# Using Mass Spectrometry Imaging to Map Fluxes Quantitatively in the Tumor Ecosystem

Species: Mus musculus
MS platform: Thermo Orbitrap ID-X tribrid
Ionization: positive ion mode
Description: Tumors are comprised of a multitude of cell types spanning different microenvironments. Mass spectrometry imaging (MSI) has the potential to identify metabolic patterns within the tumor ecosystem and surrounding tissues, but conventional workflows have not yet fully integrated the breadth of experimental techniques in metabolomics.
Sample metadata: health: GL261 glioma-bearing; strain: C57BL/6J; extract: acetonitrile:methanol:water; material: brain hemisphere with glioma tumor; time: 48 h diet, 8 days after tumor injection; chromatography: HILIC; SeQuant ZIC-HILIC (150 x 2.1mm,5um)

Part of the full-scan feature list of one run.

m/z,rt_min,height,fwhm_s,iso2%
171.076,2.01,3.1e4,9,-
324.092,2.01,1.7e4,11,-
203.085,2.01,1.6e4,13,-
116.143,2.01,1.3e4,20,-
190.107,2.01,1.2e4,24,-
162.076,2.01,8.6e3,9,-
151.097,2.01,8.1e3,9,-
430.441,2.01,6.7e3,18,-
258.170,2.01,5.5e3,11,-
400.244,2.01,5.5e3,52,-
160.097,2.01,5.0e3,22,-
182.056,2.01,4.0e3,11,-
317.139,2.01,3.6e3,9,-
138.066,2.01,3.3e3,11,-
98.984,2.01,3.1e3,15,-
94.052,2.01,3.0e3,13,-
114.055,2.01,2.7e3,13,-
194.117,2.04,1.9e4,9,-
318.135,2.04,1.4e4,11,-
304.212,2.04,1.3e4,22,-
243.282,2.04,1.1e4,27,-
158.154,2.04,9.0e3,9,-
118.065,2.04,7.7e3,13,-
115.069,2.04,5.4e3,18,-
113.107,2.04,4.9e3,47,-
218.175,2.04,4.8e3,13,-
80.024,2.04,4.0e3,28,-
311.127,2.04,3.6e3,13,-
125.071,2.04,3.4e3,7,-
246.165,2.07,3.0e4,9,-
302.196,2.07,9.7e3,18,-
90.021,2.07,7.1e3,18,-
99.055,2.07,5.8e3,16,-
117.091,2.07,3.3e3,11,-
171.076,2.10,5.7e4,11,-
212.092,2.10,5.1e4,14,-
402.398,2.10,1.0e4,13,-
175.108,2.10,6.3e3,16,-
151.061,2.10,6.3e3,11,-
103.131,2.10,2.1e3,20,-
162.076,2.13,2.1e4,12,-
246.164,2.13,1.3e4,14,-
95.060,2.13,9.6e3,18,-
100.112,2.13,5.6e3,16,-
319.284,2.13,5.1e3,13,-
403.232,2.13,5.0e3,22,-
97.076,2.13,3.6e3,9,-
363.310,2.13,3.1e3,18,-
137.046,2.16,1.5e4,14,-
144.065,2.16,1.3e4,14,-
116.071,2.16,8.0e3,18,-
468.389,2.16,7.9e3,18,-
98.071,2.16,3.8e3,14,-
78.009,2.16,3.8e3,16,-
114.055,2.19,1.4e4,9,-
374.370,2.19,1.3e4,14,-
283.129,2.19,1.3e4,14,-
121.966,2.19,1.0e4,11,-
158.154,2.19,1.0e4,16,-
113.034,2.19,7.3e3,11,-
571.431,2.19,6.4e3,11,-
219.080,2.19,6.2e3,14,-
118.123,2.19,5.5e3,14,-
87.044,2.19,5.5e3,11,-
108.068,2.19,4.7e3,14,-
380.337,2.19,4.2e3,43,-
145.985,2.19,4.1e3,22,-
149.060,2.19,3.1e3,9,-
146.980,2.22,2.3e4,24,-
205.118,2.22,1.1e4,16,-
241.155,2.22,7.8e3,37,-
116.037,2.22,7.0e3,9,-
512.416,2.22,6.6e3,11,-
615.458,2.22,6.2e3,25,-
533.388,2.22,5.8e3,16,-
680.480,2.22,4.8e3,22,-
270.105,2.22,4.1e3,11,-
114.055,2.25,3.3e4,9,-
226.180,2.25,1.4e4,18,-
118.086,2.25,1.2e4,29,-
107.060,2.25,8.0e3,14,-
121.966,2.25,7.8e3,7,-
154.061,2.25,7.1e3,9,-
142.086,2.25,6.3e3,13,-
423.183,2.25,4.4e3,20,-
489.361,2.25,3.9e3,16,-
198.112,2.25,3.4e3,12,-
132.066,2.28,2.0e4,9,-
436.394,2.28,1.4e4,22,-
86.060,2.28,1.2e4,18,-
338.342,2.28,9.5e3,22,-
118.065,2.28,7.0e3,11,-
172.116,2.28,6.9e3,14,-
123.964,2.28,5.4e3,22,-
130.159,2.31,2.4e4,29,-
132.056,2.31,2.0e4,33,-
88.112,2.31,1.7e4,16,-
616.177,2.31,8.6e3,16,-
151.061,2.34,2.3e4,7,-
666.586,2.34,1.4e4,16,-
